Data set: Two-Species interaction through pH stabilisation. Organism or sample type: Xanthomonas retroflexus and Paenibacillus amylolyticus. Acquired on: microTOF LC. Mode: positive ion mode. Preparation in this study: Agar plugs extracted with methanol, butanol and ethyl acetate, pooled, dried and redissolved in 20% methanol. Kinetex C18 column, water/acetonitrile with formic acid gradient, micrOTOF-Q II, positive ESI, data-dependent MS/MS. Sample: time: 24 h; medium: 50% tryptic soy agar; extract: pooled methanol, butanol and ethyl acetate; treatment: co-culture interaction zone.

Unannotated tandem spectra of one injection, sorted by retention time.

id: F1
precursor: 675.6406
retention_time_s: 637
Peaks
338.3463 → 999
321.3191 → 331
303.3092 → 202
339.3488 → 186
535.4728 → 96
537.4891 → 77
322.3224 → 67
304.3121 → 48
268.2681 → 41

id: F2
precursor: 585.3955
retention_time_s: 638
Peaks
219.1808 → 999
305.1956 → 409
323.2013 → 227
379.2626 → 195
220.1851 → 192
267.1435 → 192
249.1329 → 154
529.3691 → 112
163.1185 → 102
363.2693 → 96
324.2038 → 85
473.3037 → 78
306.1948 → 77
173.1038 → 76
203.1494 → 75
380.2615 → 65
511.3584 → 62
268.1482 → 53
250.1348 → 47

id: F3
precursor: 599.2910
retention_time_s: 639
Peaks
599.3265 → 999

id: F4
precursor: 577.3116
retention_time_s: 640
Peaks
449.2244 → 999
505.2866 → 873
393.1640 → 345
450.2294 → 208
506.2910 → 179
337.1036 → 129
315.1174 → 72
394.1670 → 64
465.2207 → 64
371.1777 → 42

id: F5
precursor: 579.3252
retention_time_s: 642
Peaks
449.2248 → 999
505.2849 → 982
393.1646 → 378
450.2295 → 354
506.2892 → 302
465.2197 → 162
337.0999 → 118
394.1666 → 112
315.1165 → 80
466.2200 → 79
451.2325 → 65
409.1609 → 58
259.0574 → 50
521.2750 → 42

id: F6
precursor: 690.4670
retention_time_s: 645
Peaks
549.4874 → 999
234.1549 → 402
550.4926 → 351
357.0728 → 113
361.0269 → 111
188.1497 → 96
355.0735 → 94
551.4964 → 88
356.0722 → 76
299.0648 → 73
285.0163 → 73
237.2301 → 60
223.0693 → 60
359.0361 → 58
235.1574 → 53
251.2441 → 47
343.0194 → 44
360.0321 → 44
239.2407 → 42
225.0545 → 42
287.0117 → 42
341.0224 → 41

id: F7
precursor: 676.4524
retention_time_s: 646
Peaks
535.4716 → 999
537.4871 → 829
536.4753 → 357
538.4874 → 191
299.2649 → 151
268.2658 → 122
237.2253 → 75
219.2161 → 64
239.2443 → 49
282.2818 → 46
280.2677 → 43
311.2629 → 40

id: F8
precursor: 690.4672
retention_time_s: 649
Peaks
549.4868 → 999
234.1539 → 467
550.4900 → 334
188.1525 → 99
551.5015 → 78
237.2240 → 69
235.1592 → 61
311.2589 → 45
95.0956 → 45
547.4632 → 42

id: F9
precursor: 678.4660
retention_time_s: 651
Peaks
535.4747 → 999
537.4871 → 754
536.4756 → 339
538.4930 → 289
218.1238 → 135
268.2704 → 121
237.2267 → 112
299.2647 → 74
280.2670 → 66
220.1395 → 59
239.2429 → 59
97.1114 → 54
539.4926 → 53
313.2705 → 50
311.2580 → 43
282.2863 → 41
109.1095 → 40

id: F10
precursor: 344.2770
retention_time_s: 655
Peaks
328.2691 → 999
329.2714 → 714
330.2760 → 246
314.2509 → 174
341.3672 → 86

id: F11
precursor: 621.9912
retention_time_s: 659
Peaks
449.2251 → 999
540.0063 → 981
505.2846 → 646
583.3334 → 454
477.9901 → 409
511.2544 → 377
393.9711 → 321
558.0203 → 290
450.2257 → 287
455.2002 → 286
506.2914 → 229
475.9935 → 228
393.1629 → 218
413.9764 → 201
455.9904 → 201
331.9543 → 170
415.9743 → 156
289.9469 → 146
584.3357 → 144
541.0082 → 138
561.3487 → 128
269.9456 → 127
512.2625 → 127
351.9650 → 125
411.9761 → 102
399.1411 → 97
353.9572 → 90
349.9624 → 88

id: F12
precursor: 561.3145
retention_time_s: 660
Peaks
363.1730 → 999
449.2244 → 699
307.1135 → 416
419.2344 → 404
450.2276 → 289
251.0525 → 279
393.1621 → 273
337.1026 → 135
505.2870 → 131
364.1797 → 119
308.1150 → 99
506.2861 → 77
394.1639 → 77
420.2405 → 60
475.2989 → 52
243.0622 → 47
451.2226 → 42
